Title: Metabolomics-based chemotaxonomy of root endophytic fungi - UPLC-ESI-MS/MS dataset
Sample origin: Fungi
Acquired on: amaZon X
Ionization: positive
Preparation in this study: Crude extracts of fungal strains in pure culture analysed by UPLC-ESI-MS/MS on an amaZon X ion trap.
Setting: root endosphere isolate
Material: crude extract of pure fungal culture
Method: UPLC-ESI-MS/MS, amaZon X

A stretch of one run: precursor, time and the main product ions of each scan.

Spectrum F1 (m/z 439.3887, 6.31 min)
423.150 [5] 422.212 [23] 421.233 [100] 420.223 [16] 419.243 [16] 411.200 [6] 403.188 [28] 393.253 [9] 391.268 [5] 385.298 [5] 369.170 [7] 351.183 [10] 343.209 [6] 327.177 [6] 325.084 [5] 311.129 [13] 309.203 [11] 295.156 [6] 294.070 [6] 283.171 [22] 281.140 [10] 213.113 [6]

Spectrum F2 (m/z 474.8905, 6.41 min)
458.242 [18] 457.236 [100] 456.250 [35] 455.230 [82] 440.246 [11] 439.233 [33] 438.221 [16] 437.250 [44] 427.247 [8] 421.280 [13] 419.244 [15] 403.181 [13] 401.259 [11] 391.185 [7] 385.118 [10] 348.233 [6] 347.243 [24] 283.130 [7] 281.179 [8] 265.092 [6] 263.210 [7] 227.147 [9]

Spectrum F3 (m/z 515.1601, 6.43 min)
498.246 [26] 497.182 [59] 496.362 [11] 496.150 [29] 495.207 [85] 483.265 [24] 480.211 [12] 479.192 [13] 467.172 [14] 457.204 [11] 456.162 [11] 445.160 [20] 443.090 [20] 427.117 [17] 425.130 [11] 416.236 [14] 415.173 [29] 403.225 [34] 402.234 [100] 388.136 [15] 387.180 [74] 384.197 [32]

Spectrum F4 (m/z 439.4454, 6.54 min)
423.289 [21] 422.273 [27] 421.272 [100] 420.838 [9] 420.211 [39] 411.272 [19] 404.170 [9] 403.193 [23] 402.227 [10] 391.243 [8] 385.256 [8] 325.175 [11] 323.164 [13] 321.217 [8] 315.237 [7] 309.270 [7] 307.215 [8] 299.116 [11] 297.189 [11] 283.096 [14] 282.208 [9] 281.159 [16]

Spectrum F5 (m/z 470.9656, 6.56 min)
454.226 [24] 453.248 [100] 452.237 [23] 451.202 [76] 441.216 [7] 439.205 [7] 435.216 [31] 433.267 [14] 425.211 [13] 417.253 [9] 411.246 [9] 407.252 [15] 383.170 [7] 381.189 [9] 371.223 [8] 357.115 [12] 353.183 [12] 341.192 [8] 323.218 [8] 297.191 [7] 293.119 [7] 279.123 [9]

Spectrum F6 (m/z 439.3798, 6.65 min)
422.289 [20] 421.207 [100] 420.250 [34] 419.196 [22] 411.257 [12] 409.191 [11] 404.253 [8] 403.251 [26] 402.238 [8] 393.271 [12] 383.176 [9] 381.153 [10] 351.146 [11] 341.111 [8] 323.173 [13] 311.176 [9] 309.175 [10] 299.175 [9] 291.242 [9] 283.165 [15] 281.071 [16] 265.138 [11]

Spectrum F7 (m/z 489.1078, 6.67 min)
473.223 [7] 472.225 [13] 471.233 [63] 470.231 [32] 469.199 [100] 454.213 [9] 453.247 [22] 452.223 [11] 451.219 [21] 441.297 [6] 435.202 [14] 428.142 [6] 417.151 [9] 384.138 [7] 373.193 [6] 371.174 [6] 363.165 [47] 357.156 [9] 345.213 [13] 343.168 [6] 327.125 [7] 313.171 [7]

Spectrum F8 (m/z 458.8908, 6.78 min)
442.267 [34] 441.226 [100] 440.216 [25] 439.267 [84] 423.291 [58] 421.222 [40] 411.211 [17] 405.229 [30] 393.160 [10] 381.226 [10] 371.165 [12] 353.178 [19] 347.145 [16] 325.114 [22] 319.178 [14] 317.184 [15] 313.209 [9] 311.178 [17] 301.183 [23] 285.105 [16] 283.135 [11] 267.098 [10]

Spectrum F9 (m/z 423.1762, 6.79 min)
406.217 [18] 405.226 [100] 404.170 [14] 403.225 [56] 393.236 [28] 387.257 [19] 375.200 [18] 335.154 [13] 325.212 [27] 323.193 [13] 311.172 [22] 309.112 [14] 307.208 [19] 305.201 [13] 295.228 [13] 293.103 [20] 283.144 [24] 282.112 [17] 281.096 [42] 267.140 [40] 265.108 [25] 139.182 [15]

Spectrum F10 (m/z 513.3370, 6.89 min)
497.190 [4] 495.211 [6] 494.185 [3] 493.110 [3] 463.273 [1] 457.283 [1] 455.205 [8] 453.223 [3] 447.193 [1] 444.116 [3] 443.162 [10] 440.178 [1] 405.104 [2] 404.177 [3] 403.203 [13] 389.190 [5] 388.180 [23] 387.179 [100] 357.069 [1] 329.167 [5] 318.048 [3] 317.098 [24]

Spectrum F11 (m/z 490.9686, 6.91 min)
474.252 [3] 473.212 [15] 472.230 [7] 471.257 [12] 456.281 [4] 455.223 [7] 454.302 [2] 453.398 [2] 453.216 [4] 441.134 [2] 435.179 [2] 419.121 [2] 366.256 [3] 365.206 [13] 364.111 [2] 363.172 [7] 348.178 [16] 347.177 [100] 345.129 [3] 329.155 [6] 325.300 [2] 277.090 [2]

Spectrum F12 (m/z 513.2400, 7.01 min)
497.228 [12] 496.214 [15] 495.221 [40] 494.202 [30] 493.154 [39] 478.188 [8] 477.039 [7] 467.361 [8] 466.173 [8] 463.226 [7] 455.190 [13] 454.200 [12] 453.178 [41] 443.199 [11] 441.133 [8] 429.115 [9] 404.171 [19] 403.195 [100] 388.176 [13] 387.184 [51] 385.147 [21] 345.146 [20]

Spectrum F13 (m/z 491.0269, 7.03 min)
475.229 [89] 474.242 [9] 473.220 [36] 472.233 [28] 471.227 [100] 457.260 [16] 456.220 [7] 455.257 [24] 453.244 [14] 437.187 [19] 435.239 [7] 425.319 [7] 419.259 [11] 401.115 [9] 365.186 [7] 364.206 [11] 363.223 [41] 347.171 [43] 346.131 [9] 345.165 [20] 317.185 [7] 245.088 [7]

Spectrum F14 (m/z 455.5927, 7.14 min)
439.212 [49] 438.275 [35] 437.239 [100] 436.258 [19] 420.255 [9] 419.209 [42] 409.244 [10] 401.276 [10] 395.227 [13] 391.222 [11] 377.290 [9] 369.209 [8] 329.170 [11] 299.167 [10] 295.087 [7] 283.133 [9] 281.159 [9] 273.133 [8] 261.159 [9] 253.127 [7] 237.095 [8] 229.193 [9]

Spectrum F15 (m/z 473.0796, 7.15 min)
456.254 [32] 455.277 [100] 454.223 [22] 453.204 [58] 438.158 [17] 437.250 [51] 436.194 [10] 435.194 [25] 426.230 [9] 425.219 [21] 419.298 [20] 409.258 [9] 408.244 [8] 407.262 [14] 401.198 [8] 389.246 [13] 359.190 [14] 346.153 [8] 345.187 [23] 331.164 [12] 329.227 [11] 297.187 [9]

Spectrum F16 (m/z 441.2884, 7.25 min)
424.238 [39] 423.276 [100] 422.198 [12] 421.202 [31] 406.217 [14] 405.268 [55] 394.272 [12] 393.275 [32] 365.186 [18] 335.166 [15] 323.209 [12] 285.137 [38] 283.178 [15] 268.127 [12] 267.145 [64] 245.089 [29] 244.126 [21] 243.079 [12] 229.124 [48] 223.135 [12] 209.115 [30] 197.116 [10]

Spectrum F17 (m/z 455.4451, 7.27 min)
439.243 [40] 438.261 [37] 437.223 [100] 436.195 [20] 435.219 [20] 425.245 [24] 421.224 [16] 420.259 [17] 419.229 [55] 409.290 [18] 407.239 [20] 401.259 [20] 391.302 [14] 373.266 [23] 355.193 [15] 345.134 [18] 283.144 [19] 281.192 [17] 265.136 [15] 229.153 [15] 225.125 [14] 223.174 [14]

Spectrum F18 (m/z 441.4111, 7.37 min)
424.256 [28] 423.227 [100] 422.147 [10] 421.240 [9] 405.231 [51] 393.201 [20] 285.148 [30] 283.211 [16] 268.151 [11] 267.125 [43] 265.147 [10] 249.137 [18] 245.117 [25] 244.098 [12] 243.120 [10] 229.125 [22] 227.084 [12] 223.156 [9] 211.128 [9] 209.129 [22] 187.075 [10] 171.087 [15]

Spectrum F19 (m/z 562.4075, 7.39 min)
546.058 [17] 545.002 [100] 544.297 [23] 544.073 [60] 543.255 [18] 543.029 [52] 531.062 [31] 529.197 [23] 528.280 [58] 515.209 [19] 511.283 [26] 510.324 [33] 503.993 [22] 503.016 [67] 501.037 [20] 494.296 [23] 492.349 [22] 485.006 [17] 457.046 [24] 449.113 [26] 447.047 [22] 236.096 [36]

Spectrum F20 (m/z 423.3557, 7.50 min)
406.245 [27] 405.235 [100] 404.228 [7] 403.219 [7] 393.218 [8] 388.235 [7] 387.216 [23] 377.283 [7] 365.227 [9] 353.174 [7] 323.166 [8] 321.184 [13] 311.175 [13] 305.145 [7] 295.189 [7] 283.186 [12] 281.168 [23] 265.165 [11] 263.138 [18] 251.133 [7] 227.173 [9] 139.148 [13]

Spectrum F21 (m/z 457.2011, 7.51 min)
440.262 [37] 439.256 [100] 438.232 [14] 437.256 [41] 427.255 [9] 422.216 [13] 421.236 [41] 419.222 [16] 409.274 [20] 404.248 [6] 403.240 [17] 387.184 [17] 370.228 [8] 369.172 [22] 329.197 [15] 321.176 [6] 301.155 [9] 281.147 [6] 245.077 [7] 244.090 [7] 243.175 [7] 213.141 [8]

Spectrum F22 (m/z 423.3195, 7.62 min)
406.229 [21] 405.245 [100] 404.255 [21] 403.247 [20] 395.237 [8] 393.180 [11] 387.284 [19] 377.212 [8] 375.260 [10] 365.181 [8] 363.186 [13] 353.144 [8] 351.164 [11] 339.183 [10] 311.142 [9] 293.139 [11] 283.155 [16] 281.214 [14] 277.194 [10] 265.115 [17] 263.113 [10] 225.099 [9]

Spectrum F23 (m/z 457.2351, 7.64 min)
440.253 [33] 439.209 [100] 438.254 [31] 437.221 [53] 427.211 [9] 422.222 [11] 421.206 [40] 419.274 [14] 411.284 [9] 410.262 [9] 409.243 [11] 403.219 [27] 365.172 [10] 348.155 [8] 347.196 [43] 329.130 [16] 267.177 [8] 265.141 [8] 259.110 [8] 231.143 [8] 229.209 [7] 219.076 [13]

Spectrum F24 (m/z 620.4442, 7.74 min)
603.369 [6] 601.060 [12] 586.689 [9] 586.338 [13] 586.191 [100] 574.199 [29] 573.180 [14] 562.928 [8] 560.265 [12] 551.994 [10] 551.181 [8] 516.836 [8] 403.116 [10] 247.272 [7] 229.053 [8] 223.115 [10] 222.116 [7] 210.241 [7] 195.085 [12] 189.165 [7] 185.060 [8] 173.084 [7]

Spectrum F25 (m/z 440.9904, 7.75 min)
424.228 [25] 423.251 [90] 422.246 [25] 421.230 [100] 406.277 [9] 405.260 [40] 403.202 [15] 393.210 [17] 375.284 [11] 369.194 [9] 311.164 [10] 285.103 [9] 283.150 [23] 269.108 [11] 267.126 [11] 265.162 [16] 263.128 [12] 243.083 [9] 237.164 [9] 229.117 [11] 225.081 [12] 211.092 [10]

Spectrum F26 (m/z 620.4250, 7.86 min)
603.047 [14] 601.024 [7] 587.186 [7] 586.199 [100] 585.618 [8] 574.897 [7] 560.178 [7] 547.991 [6] 494.147 [10] 479.116 [15] 450.178 [7] 351.178 [14] 350.272 [8] 336.116 [12] 322.367 [14] 281.053 [8] 265.147 [13] 258.178 [12] 240.990 [12] 209.148 [10] 189.991 [9] 181.161 [21]

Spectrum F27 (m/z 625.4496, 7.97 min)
609.172 [10] 607.097 [24] 606.194 [13] 594.144 [10] 593.216 [39] 592.067 [16] 591.193 [79] 559.162 [13] 521.250 [20] 511.239 [11] 494.172 [23] 493.199 [100] 434.193 [9] 394.174 [16] 393.118 [43] 361.077 [12] 321.110 [10] 293.094 [35] 287.142 [13] 275.073 [15] 261.102 [12] 259.092 [12]

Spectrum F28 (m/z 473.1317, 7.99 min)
456.198 [22] 455.240 [38] 454.389 [7] 454.218 [22] 453.260 [100] 443.053 [10] 439.197 [19] 438.295 [8] 437.256 [27] 436.272 [7] 435.263 [17] 425.235 [13] 423.225 [5] 419.207 [7] 411.197 [6] 407.236 [6] 365.220 [7] 348.160 [8] 347.189 [62] 345.094 [9] 341.128 [12] 299.110 [5]

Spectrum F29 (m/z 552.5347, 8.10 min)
536.272 [2] 535.211 [11] 534.263 [51] 520.231 [1] 519.262 [20] 518.278 [57] 517.298 [7] 516.297 [21] 501.331 [2] 500.259 [3] 498.291 [3] 479.310 [1] 434.251 [3] 424.145 [1] 412.152 [1] 394.190 [5] 185.088 [5] 184.035 [100]

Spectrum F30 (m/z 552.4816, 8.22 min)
536.322 [4] 535.243 [24] 534.248 [100] 532.995 [4] 520.253 [3] 519.244 [22] 518.292 [75] 517.335 [15] 516.296 [32] 515.232 [3] 508.189 [3] 500.296 [8] 499.303 [3] 498.231 [8] 477.353 [3] 446.143 [3] 424.246 [4] 412.173 [3] 395.116 [4] 394.150 [23] 185.082 [3] 184.069 [50]

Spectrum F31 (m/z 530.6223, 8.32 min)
514.275 [5] 513.268 [28] 512.323 [100] 498.332 [2] 497.300 [13] 496.346 [32] 495.320 [25] 494.329 [47] 477.255 [2] 476.422 [2] 476.277 [10] 431.296 [3] 430.324 [6] 426.155 [2] 414.224 [3] 413.278 [25] 412.241 [94] 400.183 [3] 394.194 [3] 318.223 [4] 237.070 [2] 236.170 [14]

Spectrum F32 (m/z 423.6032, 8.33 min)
407.233 [24] 406.266 [26] 405.258 [100] 387.214 [23] 353.156 [14] 345.230 [8] 337.281 [9] 335.147 [12] 317.298 [7] 293.200 [8] 283.102 [26] 281.111 [10] 271.100 [12] 265.165 [27] 264.078 [8] 263.101 [10] 243.113 [14] 228.069 [11] 227.097 [52] 223.159 [11] 209.153 [10] 177.204 [8]

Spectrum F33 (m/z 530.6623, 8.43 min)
514.421 [3] 513.323 [28] 512.340 [100] 498.395 [1] 497.356 [7] 496.382 [18] 495.292 [11] 494.333 [31] 478.349 [2] 477.343 [1] 476.329 [4] 412.327 [5] 402.258 [2] 390.234 [3] 384.162 [2] 373.227 [6] 372.208 [22] 359.204 [1] 358.277 [4] 236.144 [8]

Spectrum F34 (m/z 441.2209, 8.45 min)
424.243 [33] 423.259 [100] 422.232 [38] 421.223 [62] 411.249 [13] 406.177 [8] 405.217 [32] 404.146 [8] 403.187 [9] 393.248 [19] 387.263 [10] 381.232 [14] 353.195 [14] 325.252 [10] 323.260 [12] 283.154 [23] 281.118 [9] 265.137 [8] 261.105 [14] 251.209 [8] 243.139 [12] 227.145 [16]

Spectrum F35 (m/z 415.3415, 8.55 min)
398.180 [2] 397.150 [12] 296.108 [1] 295.049 [29] 281.055 [2] 279.106 [5] 278.035 [1] 277.072 [14] 259.052 [7] 251.137 [2] 247.038 [6] 246.782 [1] 228.812 [2] 187.131 [1] 151.033 [2] 145.052 [2] 134.069 [1] 133.070 [18] 127.046 [6] 120.114 [7] 119.101 [100] 117.093 [2]

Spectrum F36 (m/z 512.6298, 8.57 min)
496.320 [14] 495.300 [33] 494.315 [100] 478.277 [3] 477.346 [6] 476.323 [10] 468.039 [8] 467.086 [5] 412.209 [7] 379.955 [28] 377.956 [7] 373.215 [7] 372.205 [30] 358.228 [17] 334.019 [24] 324.089 [5] 304.099 [5] 278.058 [6] 273.998 [16] 260.987 [8] 245.962 [4] 236.150 [11]

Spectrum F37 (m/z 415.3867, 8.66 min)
404.834 [3] 399.147 [2] 398.164 [2] 397.146 [11] 392.913 [2] 380.184 [2] 315.179 [3] 296.038 [8] 295.064 [32] 279.118 [5] 277.075 [13] 271.192 [2] 259.051 [4] 247.073 [10] 151.139 [4] 145.041 [3] 133.085 [15] 129.147 [2] 127.058 [7] 120.078 [6] 119.115 [100] 116.991 [3]

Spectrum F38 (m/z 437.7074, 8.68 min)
421.234 [100] 419.233 [41] 418.211 [17] 409.208 [26] 403.215 [24] 393.268 [17] 392.237 [10] 391.205 [29] 365.281 [13] 363.301 [14] 362.301 [11] 323.154 [13] 303.087 [77] 283.121 [35] 281.184 [12] 279.096 [11] 265.133 [12] 251.146 [11] 249.159 [12] 243.119 [15] 239.113 [11] 225.088 [11]

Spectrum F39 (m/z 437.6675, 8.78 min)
421.256 [57] 420.246 [31] 419.227 [100] 418.174 [29] 409.219 [24] 403.255 [27] 401.268 [26] 391.244 [34] 390.274 [14] 365.163 [18] 359.191 [12] 351.177 [13] 335.218 [42] 313.193 [19] 303.186 [22] 285.173 [17] 283.146 [28] 281.088 [21] 267.136 [15] 264.239 [13] 253.086 [13] 239.116 [12]

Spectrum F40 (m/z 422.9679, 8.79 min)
406.238 [17] 405.217 [100] 404.269 [22] 403.224 [58] 393.256 [24] 387.211 [21] 386.360 [47] 375.253 [28] 353.183 [40] 351.181 [29] 349.254 [49] 348.212 [27] 335.192 [26] 333.228 [19] 321.206 [22] 309.126 [18] 299.158 [49] 281.177 [21] 269.186 [21] 265.108 [20] 263.118 [33] 249.073 [21]

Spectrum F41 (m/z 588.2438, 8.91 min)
571.099 [72] 570.553 [15] 569.258 [59] 568.331 [41] 567.914 [15] 562.668 [17] 559.148 [12] 554.112 [45] 547.195 [16] 542.149 [12] 541.122 [31] 534.022 [12] 487.138 [19] 483.169 [13] 473.193 [13] 458.159 [26] 457.190 [14] 445.405 [13] 320.178 [15] 318.340 [100] 300.311 [17] 188.084 [20]

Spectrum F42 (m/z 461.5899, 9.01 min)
445.238 [4] 444.258 [30] 443.289 [100] 427.234 [2] 426.250 [9] 425.246 [31] 408.094 [1] 383.224 [2] 355.135 [2] 341.190 [2] 337.164 [2] 301.172 [2] 299.154 [5] 285.162 [7] 284.201 [1] 283.145 [4] 282.087 [3] 281.147 [3] 279.085 [1] 267.067 [5] 207.048 [9] 189.123 [3]

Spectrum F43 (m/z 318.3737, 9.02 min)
301.242 [14] 300.265 [100] 299.101 [3] 283.242 [11] 282.272 [64] 280.334 [1] 271.222 [2] 270.286 [1] 270.151 [5] 266.236 [5] 265.290 [7] 264.264 [5] 247.210 [1] 240.260 [2] 239.181 [1] 235.022 [1] 226.201 [1] 138.160 [1]

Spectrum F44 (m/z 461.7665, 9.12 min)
448.151 [4] 445.146 [10] 444.325 [31] 443.281 [100] 442.310 [10] 426.301 [11] 425.312 [25] 424.220 [5] 415.212 [4] 407.206 [4] 406.195 [3] 383.198 [4] 337.179 [8] 309.158 [3] 301.269 [4] 285.079 [4] 283.133 [28] 282.073 [40] 281.054 [13] 268.084 [22] 267.092 [26] 207.065 [10]

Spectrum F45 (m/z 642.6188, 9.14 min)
554.285 [9] 531.331 [13] 530.320 [78] 514.359 [11] 513.303 [34] 512.324 [100] 497.320 [14] 496.337 [44] 495.344 [22] 494.376 [74] 479.356 [7] 478.368 [17] 476.298 [13] 413.263 [11] 412.232 [49] 403.195 [3] 402.249 [4] 384.232 [4] 373.292 [3] 372.232 [16] 318.207 [4] 236.148 [22]

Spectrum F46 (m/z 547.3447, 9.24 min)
531.078 [8] 530.077 [29] 529.073 [89] 514.077 [2] 499.075 [1] 498.015 [3] 497.045 [14] 489.078 [8] 488.104 [39] 487.102 [100] 485.087 [2] 482.129 [1] 455.051 [3]

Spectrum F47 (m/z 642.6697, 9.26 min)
554.386 [11] 531.307 [13] 530.318 [65] 514.297 [26] 513.250 [23] 512.323 [100] 497.258 [14] 496.318 [48] 495.315 [20] 494.313 [71] 479.365 [10] 478.323 [19] 476.339 [9] 412.266 [15] 403.206 [8] 402.223 [9] 390.303 [9] 384.185 [10] 372.216 [30] 362.237 [11] 260.155 [7] 236.121 [18]

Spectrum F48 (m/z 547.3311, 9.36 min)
531.044 [6] 530.072 [28] 529.079 [95] 514.077 [1] 503.039 [1] 498.077 [4] 497.073 [14] 489.113 [10] 488.105 [36] 487.086 [100] 485.111 [2] 480.303 [1] 472.081 [2] 471.008 [1] 458.056 [1] 456.058 [1] 455.086 [1] 441.176 [1]

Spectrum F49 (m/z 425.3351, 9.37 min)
408.254 [47] 407.262 [100] 406.276 [21] 405.263 [56] 395.255 [17] 393.250 [14] 389.258 [12] 379.249 [12] 377.273 [12] 349.125 [12] 337.135 [38] 335.219 [21] 325.204 [19] 311.219 [13] 285.197 [13] 283.178 [21] 269.147 [33] 267.138 [17] 265.162 [12] 263.147 [12] 241.113 [12] 211.163 [29]

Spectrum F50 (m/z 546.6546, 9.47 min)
530.048 [29] 529.058 [100] 513.060 [3] 504.033 [2] 503.041 [11] 502.073 [27] 488.059 [17] 487.094 [49] 486.143 [1] 485.134 [2] 473.147 [2] 472.080 [12] 471.072 [43] 470.069 [15] 460.114 [4] 459.085 [7] 455.093 [2] 453.086 [2] 442.101 [2] 441.091 [1] 430.053 [5] 429.078 [15]

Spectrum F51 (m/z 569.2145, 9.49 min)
553.976 [9] 553.364 [49] 552.057 [14] 551.155 [20] 550.979 [61] 541.397 [4] 536.928 [8] 536.011 [16] 535.253 [7] 519.037 [5] 511.083 [10] 510.142 [7] 509.038 [22] 507.087 [4] 504.057 [8] 497.991 [26] 496.993 [100] 493.073 [24] 465.071 [6] 453.991 [7] 403.084 [4] 239.022 [4]

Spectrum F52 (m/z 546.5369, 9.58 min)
530.093 [37] 529.086 [100] 513.124 [3] 504.120 [6] 503.049 [23] 502.072 [53] 488.073 [21] 487.076 [59] 484.990 [3] 473.032 [3] 472.035 [21] 471.056 [79] 470.040 [21] 461.055 [3] 460.088 [8] 459.091 [14] 456.051 [2] 445.080 [2] 441.167 [2] 430.004 [6] 429.085 [20] 290.190 [3]

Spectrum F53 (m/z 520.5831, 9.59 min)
504.264 [4] 503.269 [19] 502.281 [70] 501.125 [2] 491.032 [1] 487.178 [1] 432.209 [3] 407.241 [1] 267.241 [1] 259.092 [1] 258.151 [1] 185.067 [4] 184.022 [100]

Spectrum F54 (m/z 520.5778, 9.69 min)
504.274 [4] 503.327 [25] 502.299 [100] 475.968 [1] 475.118 [1] 258.181 [1] 185.095 [5] 184.065 [46]

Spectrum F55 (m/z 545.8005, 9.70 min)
529.051 [100] 528.131 [2] 513.076 [4] 504.081 [5] 503.076 [20] 502.044 [42] 501.038 [4] 498.097 [2] 497.049 [3] 488.036 [6] 487.056 [67] 485.087 [4] 473.046 [3] 472.067 [22] 471.068 [67] 470.111 [16] 460.080 [8] 459.084 [14] 441.073 [5] 430.056 [6] 429.057 [22] 290.220 [7]

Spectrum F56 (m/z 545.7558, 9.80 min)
529.057 [100] 528.394 [3] 527.247 [3] 512.992 [2] 504.051 [4] 503.034 [23] 502.069 [35] 501.050 [4] 488.103 [4] 487.067 [72] 485.116 [6] 473.092 [3] 472.063 [21] 471.067 [58] 470.087 [19] 460.980 [2] 460.162 [6] 459.048 [14] 456.056 [3] 452.977 [2] 430.046 [5] 429.049 [17]

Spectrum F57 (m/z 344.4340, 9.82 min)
342.383 [33] 340.803 [23] 332.165 [22] 327.201 [73] 326.351 [46] 325.960 [51] 325.244 [43] 308.262 [23] 300.245 [100] 298.336 [58] 297.286 [89] 296.284 [59] 288.184 [41] 285.147 [21] 244.952 [29] 244.135 [28] 243.835 [25] 243.099 [23] 240.261 [46] 240.077 [54] 215.084 [31] 120.128 [39]

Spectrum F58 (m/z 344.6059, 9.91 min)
326.834 [4] 325.336 [2] 317.928 [2] 310.303 [2] 307.334 [2] 301.323 [24] 300.332 [97] 298.276 [5] 283.240 [3] 268.115 [1] 261.865 [2] 253.148 [3] 227.209 [1] 223.147 [2] 217.053 [2] 203.084 [2] 163.147 [1] 127.042 [1] 120.122 [100] 118.094 [5] 103.018 [2] 102.118 [40]

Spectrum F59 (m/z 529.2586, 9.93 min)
513.977 [3] 513.101 [5] 511.081 [4] 499.059 [5] 497.975 [4] 497.064 [8] 496.028 [4] 489.086 [5] 488.099 [34] 487.082 [100] 486.030 [12] 483.081 [4] 472.084 [6] 471.041 [11] 459.020 [5] 458.035 [7] 456.976 [3] 454.047 [3] 453.095 [6] 443.006 [9] 429.024 [4] 427.106 [5]

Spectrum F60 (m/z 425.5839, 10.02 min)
408.285 [9] 407.235 [44] 286.144 [10] 285.153 [74] 268.102 [24] 267.135 [100] 257.127 [12] 249.169 [16] 246.135 [8] 245.161 [53] 244.128 [82] 243.102 [46] 229.089 [6] 228.105 [9] 227.111 [20] 223.161 [9] 210.102 [9] 209.101 [70] 197.132 [14] 187.087 [19] 185.133 [8] 157.046 [5]

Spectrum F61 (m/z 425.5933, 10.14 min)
408.209 [24] 407.259 [100] 397.286 [12] 395.212 [10] 389.246 [15] 380.325 [13] 379.238 [25] 377.207 [12] 337.121 [15] 335.271 [12] 319.189 [12] 301.111 [18] 285.173 [20] 283.161 [27] 269.086 [12] 267.115 [35] 265.179 [11] 245.121 [16] 244.167 [28] 243.135 [24] 223.082 [10] 209.120 [19]

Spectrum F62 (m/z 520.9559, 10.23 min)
504.318 [54] 503.933 [1] 503.311 [1] 463.251 [1] 462.265 [4] 461.230 [12] 435.300 [5] 434.298 [24] 433.282 [100] 418.300 [10] 417.293 [32] 393.314 [1] 184.085 [59]

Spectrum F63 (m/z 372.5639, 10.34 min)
355.385 [6] 354.340 [34] 336.334 [7] 301.281 [24] 300.286 [100] 283.284 [10] 282.269 [38] 265.221 [2] 116.147 [56]
